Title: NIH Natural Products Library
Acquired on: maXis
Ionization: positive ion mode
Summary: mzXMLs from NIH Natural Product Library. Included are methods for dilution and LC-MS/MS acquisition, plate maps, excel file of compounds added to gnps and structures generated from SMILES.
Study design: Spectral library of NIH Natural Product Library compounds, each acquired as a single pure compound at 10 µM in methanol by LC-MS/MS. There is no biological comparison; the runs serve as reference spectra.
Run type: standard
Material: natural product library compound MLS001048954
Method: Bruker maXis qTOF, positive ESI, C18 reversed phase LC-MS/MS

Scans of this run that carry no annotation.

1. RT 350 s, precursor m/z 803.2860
Product m/z,rel. int.
288.9491,0.053
292.1550,0.071
369.2068,0.056
380.7763,0.057
537.3946,1.000
538.2744,0.057
538.3992,0.358
539.4026,0.104
540.4237,0.062
667.3468,0.057

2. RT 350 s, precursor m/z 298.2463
Product m/z,rel. int.
116.9291,0.635
158.1868,0.676
166.0960,0.446
182.0704,0.540
186.2261,1.000
186.9204,0.540
198.9669,0.473
216.9907,0.540
266.8663,0.540
269.0067,0.460

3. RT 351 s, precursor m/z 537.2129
Product m/z,rel. int.
181.0703,0.391
204.9002,0.382
299.3562,0.400
317.0942,0.364
345.0003,0.364
369.2028,1.000
416.2066,0.445
446.2740,0.373
463.7473,0.373
484.8198,0.391

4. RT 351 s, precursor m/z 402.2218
Product m/z,rel. int.
96.0894,0.132
107.1007,0.126
109.1017,0.126
155.0710,0.126
184.1201,0.129
283.2128,0.141
283.2632,1.000
284.2641,0.314
292.2195,0.126
359.7796,0.135

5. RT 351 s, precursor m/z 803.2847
Product m/z,rel. int.
193.9789,0.189
219.9795,0.177
328.9264,0.202
340.9018,0.202
372.1801,0.202
520.8932,0.219
537.3925,1.000
538.3978,0.424
539.3787,0.240
539.4162,0.189

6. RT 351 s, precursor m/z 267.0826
Product m/z,rel. int.
95.0815,0.113
98.9848,1.000
100.9927,0.233
111.9030,0.182
197.1210,0.170
206.9251,0.302
215.0862,0.346
220.2083,0.031
251.1821,0.289

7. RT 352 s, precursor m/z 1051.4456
Product m/z,rel. int.
187.1082,0.073
216.9319,0.067
453.1239,0.076
522.4752,0.081
537.3906,1.000
537.6417,0.064
538.3954,0.531
539.3893,0.157
747.9748,0.067
809.3198,0.067

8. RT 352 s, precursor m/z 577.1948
Product m/z,rel. int.
101.1308,1.000
164.9258,0.704
242.9548,0.759
255.2422,0.833
259.1330,0.741
301.8821,0.944
409.1528,0.685
549.6979,0.796
566.3359,0.796
568.7540,0.741

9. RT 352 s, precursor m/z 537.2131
Product m/z,rel. int.
123.0963,0.454
202.1600,0.433
256.8852,0.413
294.9370,0.454
321.9392,0.526
354.1051,0.423
402.8668,0.433
533.3654,0.423
534.3681,1.000
535.0906,0.454

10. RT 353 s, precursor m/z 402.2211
Product m/z,rel. int.
95.1105,0.163
119.0823,0.196
167.0178,0.245
202.9446,0.207
283.2635,1.000
284.2668,0.168
285.2646,0.168
286.1642,0.141
377.1685,0.152
400.3102,0.174

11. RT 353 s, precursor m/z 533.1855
Product m/z,rel. int.
128.9590,0.636
158.9712,0.618
164.9204,0.818
179.1538,0.673
185.0419,0.782
218.9266,0.800
222.9826,0.709
231.0004,0.673
323.1831,1.000
359.1452,0.673

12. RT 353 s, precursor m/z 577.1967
Product m/z,rel. int.
146.9540,0.708
157.0873,0.896
192.1341,0.958
237.1021,1.000
311.1256,0.667
366.9304,0.667
411.1501,0.708
478.0635,0.667
513.0999,0.958
575.4155,0.688

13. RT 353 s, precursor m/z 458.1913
Product m/z,rel. int.
169.0974,0.291
225.0797,0.521
230.1361,1.000
249.0823,0.308
250.9989,0.385
286.1954,0.547
287.1886,0.350
344.2757,0.325
433.1814,0.393
456.2638,0.359

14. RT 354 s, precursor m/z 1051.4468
Product m/z,rel. int.
240.0226,0.063
319.8394,0.060
386.0838,0.061
419.4282,0.062
537.3939,1.000
538.3968,0.478
539.3956,0.223
597.8468,0.057
762.7429,0.058
824.6158,0.056

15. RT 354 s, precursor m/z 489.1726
Product m/z,rel. int.
209.9852,0.842
220.9426,0.719
231.2032,0.649
273.0266,0.790
291.0186,0.719
313.1758,0.719
363.1432,0.649
402.1602,0.702
482.1848,0.737
487.3205,1.000

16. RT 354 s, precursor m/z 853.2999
Product m/z,rel. int.
158.9652,0.647
249.0981,0.632
258.1437,0.647
303.0276,0.632
337.0869,0.588
341.1037,0.720
344.0174,0.677
537.3875,1.000
617.9357,0.617
779.2443,0.662

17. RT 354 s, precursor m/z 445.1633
Product m/z,rel. int.
110.9722,0.714
123.0944,1.000
130.0666,0.778
166.0419,0.603
236.1685,0.540
255.1275,0.873
287.9988,0.508
324.3257,0.540
336.2944,0.603
364.9546,0.571

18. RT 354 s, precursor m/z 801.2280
Product m/z,rel. int.
236.9613,0.222
311.9326,0.227
354.1727,0.207
375.9213,0.212
418.8578,0.207
483.1774,0.232
535.7786,0.271
537.3902,1.000
538.3968,0.246
632.5517,0.286

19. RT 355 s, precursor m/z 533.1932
Product m/z,rel. int.
123.9327,0.919
130.9830,0.755
216.9757,0.796
255.2293,0.816
269.1925,0.796
322.1219,1.000
352.8667,0.796
366.3741,0.755
383.1525,0.776
384.8646,0.857

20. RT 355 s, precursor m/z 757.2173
Product m/z,rel. int.
139.0744,0.657
156.9503,0.743
344.2208,0.700
353.9820,0.757
371.1592,0.729
391.8424,0.672
508.2747,0.686
525.2398,0.672
538.3921,1.000
565.1336,0.900

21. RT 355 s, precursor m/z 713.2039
Product m/z,rel. int.
126.0690,0.800
127.0414,0.783
134.0209,0.900
139.0720,0.800
244.0138,0.733
262.1006,0.733
343.9993,1.000
370.9218,0.866
519.4906,0.783
646.9190,0.850

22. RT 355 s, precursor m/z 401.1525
Product m/z,rel. int.
119.0868,0.586
120.0051,0.634
184.8906,0.512
283.2591,0.537
284.2704,1.000
307.2101,0.561
317.2750,0.463
332.9017,0.598
346.1955,0.439
399.3159,0.451

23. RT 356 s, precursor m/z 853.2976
Product m/z,rel. int.
135.0019,1.000
215.0337,0.950
289.1723,0.684
319.2385,0.833
337.1128,0.634
357.1495,0.817
408.2100,0.700
537.3942,0.717
554.8616,0.684
568.0376,0.684

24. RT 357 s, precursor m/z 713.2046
Product m/z,rel. int.
157.9716,0.532
158.9688,0.532
165.0304,0.572
184.1037,0.584
198.1085,0.753
246.1073,0.546
262.1016,0.676
264.9188,0.546
371.1631,1.000
559.2626,0.611

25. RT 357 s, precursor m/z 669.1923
Product m/z,rel. int.
111.0414,0.597
173.9429,0.611
200.0928,1.000
273.1285,0.722
277.0700,0.750
371.1570,0.667
391.1923,0.681
407.2089,0.903
597.3354,0.722
662.5940,0.625

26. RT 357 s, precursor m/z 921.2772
Product m/z,rel. int.
229.9279,0.066
407.1808,1.000
408.1837,0.236
537.3934,0.619
538.3953,0.197
565.9576,0.078
677.9874,0.070
678.9747,0.073
789.9658,0.101
790.0408,0.085

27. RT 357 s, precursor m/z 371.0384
Product m/z,rel. int.
104.0618,0.414
107.0821,0.423
119.0910,0.500
129.0653,0.471
133.0571,0.461
149.0582,0.558
283.2607,1.000
283.2835,0.461
284.2686,0.452
295.2174,0.433

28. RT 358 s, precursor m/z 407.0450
Product m/z,rel. int.
118.0768,0.708
133.0664,0.611
143.0859,0.625
151.0697,0.625
156.0863,0.555
158.1570,0.597
260.1272,0.639
274.9739,0.597
283.0521,1.000
301.9030,0.625

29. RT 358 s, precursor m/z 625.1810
Product m/z,rel. int.
131.0765,0.598
155.0685,0.543
183.0926,0.565
199.0913,1.000
201.0779,0.533
276.1335,0.522
287.9856,0.543
375.1943,0.511
391.2034,0.511
568.3603,0.533

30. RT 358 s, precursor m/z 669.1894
Product m/z,rel. int.
156.0888,0.729
183.0603,0.729
220.8985,0.797
257.1249,0.695
276.8848,0.831
287.1924,1.000
365.9822,0.831
419.2208,0.848
472.7007,0.933
537.3881,0.644

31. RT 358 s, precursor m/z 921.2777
Product m/z,rel. int.
171.1223,0.264
226.8872,0.272
260.9335,0.370
407.1832,0.826
408.1801,0.404
413.9562,0.264
537.3933,1.000
565.9608,0.362
719.3295,0.289
789.9892,0.349

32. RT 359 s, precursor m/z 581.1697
Product m/z,rel. int.
142.0617,0.562
164.9233,0.446
215.0913,0.893
232.1002,0.536
243.1160,1.000
245.1407,0.464
259.1090,0.750
357.1461,0.598
365.1473,0.500
403.8668,0.473

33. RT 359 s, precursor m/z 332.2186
Product m/z,rel. int.
147.9233,0.358
199.1241,0.330
212.0034,0.422
225.9020,0.376
240.2688,1.000
241.2795,0.367
246.1045,0.376
271.2015,0.358
289.1927,0.504
330.2454,0.440

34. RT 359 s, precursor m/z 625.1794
Product m/z,rel. int.
127.0386,0.689
144.0757,0.635
209.0377,0.608
226.7703,0.635
226.9652,0.635
357.1561,0.568
371.1098,0.595
372.1649,0.568
389.3644,0.757
622.4099,1.000

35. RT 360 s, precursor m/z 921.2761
Product m/z,rel. int.
330.0031,0.292
357.1383,0.327
371.1712,0.333
405.1517,0.392
537.4008,0.532
538.4017,0.649
573.1485,0.310
670.4971,0.304
789.9996,1.000
819.3045,0.316

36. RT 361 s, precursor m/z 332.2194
Product m/z,rel. int.
121.1043,0.263
151.0872,0.286
152.1014,0.346
157.0800,0.331
181.9606,0.263
189.0434,0.368
208.1265,0.346
213.0101,0.414
240.2669,1.000
241.2751,0.376

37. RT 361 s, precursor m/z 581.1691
Product m/z,rel. int.
111.1192,0.787
216.1003,1.000
217.1167,0.967
242.9425,0.672
323.2552,0.721
365.1451,0.770
371.1625,0.770
423.1789,0.754
436.1740,0.721
513.3262,0.672

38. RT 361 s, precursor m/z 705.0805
Product m/z,rel. int.
226.9442,0.414
292.1107,0.414
309.2158,0.406
357.1492,0.811
358.1779,0.450
371.1663,1.000
375.1658,0.549
391.6810,0.406
421.2119,0.423
537.3974,0.685

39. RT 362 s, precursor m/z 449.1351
Product m/z,rel. int.
127.0318,0.547
162.9763,0.527
180.1743,0.505
226.9442,0.516
287.9992,0.537
370.1557,0.484
401.1695,0.505
406.1538,0.727
421.1282,0.569
424.1621,1.000

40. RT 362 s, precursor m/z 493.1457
Product m/z,rel. int.
109.1038,0.490
133.0710,0.500
171.0645,1.000
193.0293,0.480
218.0709,0.796
236.8238,0.490
262.1077,0.490
291.0232,0.490
420.1791,0.735
421.2197,0.765

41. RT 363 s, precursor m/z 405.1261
Product m/z,rel. int.
134.0647,0.877
135.0736,0.772
171.0703,0.912
188.1169,0.824
189.0023,0.789
245.9983,0.789
283.2635,0.789
285.2160,1.000
293.1328,0.842
360.2140,0.772

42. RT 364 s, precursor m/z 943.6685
Product m/z,rel. int.
158.9185,0.396
283.9096,0.462
357.1505,0.387
371.1609,1.000
372.2066,0.377
389.1714,0.425
452.1198,0.472
537.3920,0.623
560.2978,0.387
574.1629,0.406

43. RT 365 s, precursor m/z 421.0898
Product m/z,rel. int.
146.9831,1.000
171.0986,0.811
174.0907,0.544
212.9662,0.600
222.1393,0.645
225.0439,0.544
296.2578,0.511
321.1491,0.867
331.3018,0.489
419.1754,0.589

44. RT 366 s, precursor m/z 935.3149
Product m/z,rel. int.
146.9829,0.198
321.1429,0.193
394.3159,0.114
419.1853,0.228
421.2299,1.000
422.2316,0.143
423.2354,0.106
537.4082,0.118
585.7570,0.112
591.1866,0.116

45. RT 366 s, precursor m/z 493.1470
Product m/z,rel. int.
144.0826,0.800
149.1116,0.818
161.0962,0.781
175.1049,0.800
255.0003,0.981
271.0012,0.981
305.2141,0.836
347.1325,0.781
371.1692,1.000
401.1628,0.800

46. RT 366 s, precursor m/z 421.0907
Product m/z,rel. int.
146.9805,0.582
162.1388,0.403
203.0440,0.358
221.0550,1.000
222.0624,0.448
226.9410,0.336
235.9086,0.336
321.1461,0.836
322.1537,0.299
328.1830,0.291

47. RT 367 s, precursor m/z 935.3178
Product m/z,rel. int.
146.9790,0.226
257.8305,0.149
321.1451,0.358
322.1524,0.165
371.1563,0.146
419.1820,0.402
420.1866,0.204
421.2304,1.000
422.2330,0.405
535.1017,0.149

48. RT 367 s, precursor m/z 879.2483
Product m/z,rel. int.
135.0041,0.117
198.9723,0.115
231.0974,0.119
274.1130,0.112
365.1348,1.000
366.1320,0.285
443.7001,0.110
537.3978,0.570
538.3920,0.166
547.1393,0.117

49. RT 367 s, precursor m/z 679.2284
Product m/z,rel. int.
220.2687,0.646
286.0230,0.723
317.2004,0.600
359.9908,0.615
371.1682,1.000
386.1778,0.631
427.0934,0.584
535.4332,0.723
568.0562,0.554
679.2186,0.584

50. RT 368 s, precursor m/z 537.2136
Product m/z,rel. int.
156.9901,0.767
174.0689,0.750
175.1024,0.733
200.9761,0.733
232.9283,0.767
234.9557,0.850
235.1480,0.783
369.2138,0.800
401.1719,0.833
502.5246,1.000

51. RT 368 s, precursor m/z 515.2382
Product m/z,rel. int.
105.0045,0.221
143.0176,1.000
149.0873,0.202
161.0247,0.249
161.1165,0.211
217.1369,0.197
281.1664,0.174
298.8189,0.230
343.1541,0.193
368.2851,0.211

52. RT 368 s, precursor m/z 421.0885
Product m/z,rel. int.
174.0945,1.000
174.1214,0.509
221.0550,0.380
225.0858,0.361
285.1072,0.333
286.1037,0.333
295.2003,0.426
311.3153,0.389
351.1862,0.361
419.1747,0.935

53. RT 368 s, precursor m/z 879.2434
Product m/z,rel. int.
216.9757,0.120
219.7694,0.128
308.1418,0.120
308.3725,0.130
350.9326,0.120
365.1331,1.000
366.1353,0.307
537.3913,0.378
656.3477,0.151
762.8637,0.138

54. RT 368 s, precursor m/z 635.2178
Product m/z,rel. int.
301.8818,1.000
329.1030,0.837
352.9077,0.791
417.2381,0.861
488.1115,0.744
495.1103,0.861
551.1028,0.930
581.4252,0.744
612.5256,0.977
633.2926,0.837

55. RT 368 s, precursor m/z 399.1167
Product m/z,rel. int.
119.0888,0.873
136.0861,0.404
221.2208,0.500
227.9103,0.479
252.1575,0.479
283.2521,1.000
289.1415,0.404
354.0677,0.575
357.1467,0.500
358.1465,0.638

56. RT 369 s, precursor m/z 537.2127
Product m/z,rel. int.
162.1057,0.770
203.0013,0.662
239.0921,0.743
242.1268,0.621
369.2118,1.000
371.1819,0.703
384.1658,0.594
403.1584,0.649
468.1587,0.621
471.0656,0.621

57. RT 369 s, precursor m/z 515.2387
Product m/z,rel. int.
108.9519,0.191
115.0170,0.215
119.0106,0.211
131.0239,0.220
143.0155,1.000
189.1388,0.244
216.1438,0.258
224.7991,0.258
365.1520,0.215
371.1628,0.282

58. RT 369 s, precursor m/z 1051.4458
Product m/z,rel. int.
230.0153,0.042
257.7120,0.040
281.9410,0.043
294.6909,0.041
370.2048,0.042
377.8065,0.046
536.9004,0.041
537.3939,1.000
538.3947,0.635
539.3961,0.126

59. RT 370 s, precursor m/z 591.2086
Product m/z,rel. int.
219.0797,0.824
264.9607,0.706
365.1292,0.765
366.1263,0.784
371.1648,0.765
390.9637,1.000
419.1916,0.725
511.0911,0.863
533.0911,0.706
542.8730,0.784

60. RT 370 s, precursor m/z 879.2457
Product m/z,rel. int.
107.9670,0.089
177.1096,0.100
291.2332,0.084
365.0075,0.107
365.1341,1.000
366.1402,0.384
367.1419,0.114
480.7870,0.102
537.3920,0.291
565.9846,0.086

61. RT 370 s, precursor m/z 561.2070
Product m/z,rel. int.
141.0905,0.463
184.0280,0.627
247.9339,0.507
275.0856,0.761
283.2593,0.597
357.1414,0.463
368.4110,0.612
371.1388,0.642
383.1795,0.567
559.3860,1.000

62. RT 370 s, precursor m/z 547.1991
Product m/z,rel. int.
128.9454,0.979
129.0539,0.708
201.1227,0.562
285.0575,0.729
331.9106,1.000
333.1445,0.771
426.8257,0.708
429.0324,0.542
471.0311,0.667
482.3243,0.708

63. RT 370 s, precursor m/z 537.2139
Product m/z,rel. int.
126.0643,0.754
132.9813,0.754
241.1338,0.719
242.8490,0.807
344.8742,0.737
372.1797,1.000
401.1788,0.894
412.9924,0.737
415.9138,0.982
442.9748,0.737

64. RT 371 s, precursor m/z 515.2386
Product m/z,rel. int.
106.9935,0.167
115.0171,0.195
143.0133,1.000
144.0420,0.207
161.0237,0.199
305.0924,0.175
370.1436,0.223
371.1697,0.187
444.2281,0.171
475.2955,0.183

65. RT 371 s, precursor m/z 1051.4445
Product m/z,rel. int.
369.2116,0.030
414.1095,0.026
509.0999,0.026
537.1750,0.028
537.3948,1.000
537.8087,0.025
538.3951,0.448
539.3176,0.027
539.3942,0.123
558.0016,0.025

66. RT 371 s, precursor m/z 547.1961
Product m/z,rel. int.
130.0779,0.809
205.0311,1.000
291.2163,0.979
334.1152,0.936
357.1414,0.766
373.1710,0.851
386.8192,0.830
479.3350,0.745
486.1216,0.830
538.2735,0.745

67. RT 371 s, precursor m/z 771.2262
Product m/z,rel. int.
142.9382,0.645
186.0884,0.645
247.2106,0.742
356.8143,0.742
371.1608,1.000
479.2827,0.774
519.1089,0.645
682.5731,0.693
686.4106,0.710
733.3657,0.693

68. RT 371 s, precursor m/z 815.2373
Product m/z,rel. int.
120.9969,0.813
162.9786,0.600
226.9618,0.680
236.0522,0.640
258.8092,0.573
297.1766,0.653
371.1547,0.653
537.3926,1.000
538.3991,0.853
641.1803,0.573

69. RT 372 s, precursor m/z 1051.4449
Product m/z,rel. int.
247.8181,0.025
369.1756,0.026
370.2062,0.025
371.1643,0.029
455.2187,0.027
537.3927,1.000
537.9735,0.027
538.3936,0.361
539.3948,0.126
540.3837,0.039

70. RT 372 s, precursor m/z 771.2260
Product m/z,rel. int.
149.0970,0.903
216.0941,0.661
389.1597,0.742
483.1861,0.677
488.6833,1.000
499.8513,0.645
537.3690,0.645
541.6636,0.710
542.9243,0.774
610.7727,0.694

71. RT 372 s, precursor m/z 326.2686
Product m/z,rel. int.
97.0771,0.353
116.9268,0.316
131.9802,0.324
142.9310,0.441
162.8338,0.294
186.2182,1.000
187.2227,0.559
241.1957,0.272
274.7756,0.257
295.1695,0.331

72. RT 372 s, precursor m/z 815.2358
Product m/z,rel. int.
218.9208,0.587
348.1605,0.587
500.1227,0.600
537.3890,1.000
545.1199,0.613
574.8213,0.720
609.0622,0.654
675.8613,0.587
756.1611,0.573
769.3309,0.560

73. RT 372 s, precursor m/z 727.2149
Product m/z,rel. int.
171.0622,0.672
274.1458,0.865
287.1449,0.746
300.1588,0.791
308.8060,0.657
328.8864,0.627
375.2038,0.672
389.1911,0.672
536.3729,0.791
641.3428,1.000

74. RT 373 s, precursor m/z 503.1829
Product m/z,rel. int.
163.1133,0.797
203.8246,1.000
252.9197,0.815
302.1551,0.723
371.1438,0.704
382.1246,0.759
404.1502,0.852
419.1756,0.815
424.1942,0.723
437.1862,0.852

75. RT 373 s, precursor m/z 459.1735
Product m/z,rel. int.
133.0547,0.343
134.0161,0.357
172.1912,0.357
268.1778,0.364
287.0762,0.428
301.7989,0.343
302.1047,1.000
303.1072,0.428
333.1206,0.421
351.1251,0.485

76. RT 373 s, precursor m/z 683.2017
Product m/z,rel. int.
112.0482,0.637
142.9358,0.637
173.0738,1.000
188.0620,0.546
245.1278,0.610
257.1342,0.637
357.1415,0.650
372.1567,0.623
537.3882,0.559
679.4507,0.767

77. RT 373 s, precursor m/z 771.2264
Product m/z,rel. int.
196.9589,0.631
199.1026,0.607
243.1161,0.666
287.1391,0.607
289.1620,0.607
300.9319,0.631
321.8288,0.631
371.1673,1.000
443.1554,0.773
537.3920,0.714

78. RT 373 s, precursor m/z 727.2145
Product m/z,rel. int.
156.0765,0.607
214.1149,0.696
236.8604,0.570
272.1559,0.696
371.1660,0.696
375.1982,0.784
438.2253,0.607
641.3638,0.684
642.3388,1.000
704.8146,0.595

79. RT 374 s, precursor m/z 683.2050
Product m/z,rel. int.
175.9595,0.578
186.0777,0.590
274.9639,0.627
315.1903,0.639
339.8919,0.675
421.7836,0.796
570.9061,0.566
597.3196,1.000
680.4397,0.976
681.6537,0.639

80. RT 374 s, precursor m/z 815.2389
Product m/z,rel. int.
301.1303,0.124
303.1802,0.214
315.1656,0.129
371.1500,0.248
373.1598,0.124
472.9471,0.134
537.3894,1.000
537.9324,0.132
538.3948,0.437
539.3867,0.191

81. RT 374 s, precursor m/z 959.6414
Product m/z,rel. int.
288.9353,0.500
385.1695,0.575
396.2236,0.458
406.2298,0.585
443.1614,0.426
537.3845,1.000
538.3905,0.415
614.8329,0.617
657.8022,0.426
727.3852,0.479

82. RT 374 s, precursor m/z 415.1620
Product m/z,rel. int.
99.0144,0.678
149.1360,1.000
175.0367,0.762
182.0518,0.678
203.0497,0.915
220.1034,0.813
231.0979,0.865
270.7263,0.949
297.2695,0.712
330.0643,0.729

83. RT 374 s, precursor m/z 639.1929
Product m/z,rel. int.
174.0401,0.745
186.0913,0.745
215.0890,0.764
218.0766,0.800
271.1653,0.800
303.1490,0.764
331.1638,0.764
386.1935,1.000
520.2664,0.873
539.3967,0.782

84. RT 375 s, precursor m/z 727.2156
Product m/z,rel. int.
170.0901,1.000
183.0925,0.548
243.1151,0.607
345.2330,0.536
419.2123,0.548
463.2371,0.857
479.2440,0.571
537.3830,0.690
601.3021,0.655
601.3510,0.583

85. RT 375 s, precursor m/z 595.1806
Product m/z,rel. int.
142.0544,0.644
171.0597,1.000
220.0413,0.618
243.1156,0.631
252.9958,0.737
370.1132,0.750
445.8953,0.763
479.1305,0.671
559.1968,0.658
579.4115,1.000

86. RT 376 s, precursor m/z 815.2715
Product m/z,rel. int.
369.2079,0.026
371.1638,0.022
391.9722,0.022
537.3938,1.000
538.3939,0.571
539.3975,0.116
540.3852,0.067

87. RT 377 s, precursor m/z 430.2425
Product m/z,rel. int.
115.0812,0.112
129.9895,0.150
174.1609,0.112
187.0808,0.124
264.2131,0.158
283.1524,0.130
309.2435,0.138
311.2920,1.000
324.3157,0.130
426.1931,0.130

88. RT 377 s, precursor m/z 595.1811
Product m/z,rel. int.
127.0315,0.388
139.0719,0.388
140.0806,0.465
155.0691,0.380
170.0928,0.434
171.0655,0.737
201.0834,0.504
259.1168,0.372
457.1531,0.403
509.2715,1.000

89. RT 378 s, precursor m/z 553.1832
Product m/z,rel. int.
127.0351,0.101
186.0831,0.095
191.0516,0.103
211.0711,0.093
214.1239,0.088
218.0706,0.081
223.9913,0.093
330.9072,0.081
465.2370,0.234
551.3545,1.000

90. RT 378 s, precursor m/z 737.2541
Product m/z,rel. int.
168.9370,0.737
226.9590,0.684
288.9826,0.772
376.1992,0.631
385.1967,0.754
398.8226,0.807
477.4113,0.772
537.3784,0.877
565.1237,0.895
598.2460,1.000

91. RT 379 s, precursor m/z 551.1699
Product m/z,rel. int.
111.0424,0.452
112.0504,0.379
127.0371,0.701
142.0598,0.446
156.0750,0.412
171.0596,1.000
199.0910,0.712
218.0853,0.497
465.2451,0.938
466.2469,0.328

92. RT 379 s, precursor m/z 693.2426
Product m/z,rel. int.
134.9994,0.667
240.0133,0.667
264.7309,0.969
279.0413,0.636
361.2341,0.788
371.2090,1.000
410.8153,0.697
537.3902,0.712
554.7719,0.682
674.6821,0.697

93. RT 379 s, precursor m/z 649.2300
Product m/z,rel. int.
113.0618,1.000
142.0544,0.667
256.1490,0.717
280.1961,0.650
456.4680,0.883
482.2765,0.917
606.3735,0.667
614.8521,0.700
618.7521,0.850
647.4442,0.800

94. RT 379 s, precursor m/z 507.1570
Product m/z,rel. int.
127.0358,0.551
155.0704,0.654
171.0587,0.808
189.9143,0.590
259.1455,0.590
270.9881,0.564
419.1632,0.705
421.2206,1.000
423.2560,0.833
424.1410,0.590

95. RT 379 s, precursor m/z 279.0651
Product m/z,rel. int.
105.0773,0.191
112.9877,0.177
121.0314,0.250
149.0226,1.000
150.0217,0.373
150.0853,0.155
152.1085,0.155
160.9952,0.209
221.1320,0.205
256.0661,0.200

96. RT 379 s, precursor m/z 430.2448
Product m/z,rel. int.
116.1233,0.162
130.1415,0.195
155.9643,0.190
289.2701,0.152
297.2693,0.171
311.2978,1.000
312.2882,0.157
321.1826,0.152
324.3435,0.152
371.1514,0.209

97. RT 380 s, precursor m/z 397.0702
Product m/z,rel. int.
119.0888,1.000
122.0917,0.600
144.9823,0.410
149.0921,0.480
175.9250,0.440
235.0717,0.720
266.0992,0.440
281.1464,0.460
297.2315,0.490
368.0980,0.430

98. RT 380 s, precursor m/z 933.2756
Product m/z,rel. int.
212.9459,0.122
299.1493,0.094
408.2658,0.091
419.1821,0.419
465.1021,0.106
537.3915,1.000
538.4050,0.376
539.3948,0.270
559.1495,0.091
799.0187,0.098

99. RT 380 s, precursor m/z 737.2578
Product m/z,rel. int.
135.0087,0.939
180.9844,0.939
247.9246,0.878
282.9379,0.939
358.2520,0.898
505.2319,0.857
534.1350,0.939
538.3983,1.000
539.4022,0.918
669.4399,0.939

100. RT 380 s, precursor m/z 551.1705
Product m/z,rel. int.
111.0434,0.622
155.0647,0.721
156.0792,0.649
171.0592,0.847
215.0856,0.631
271.1587,0.676
359.8281,0.486
465.2422,1.000
505.5538,0.541
548.3590,0.541
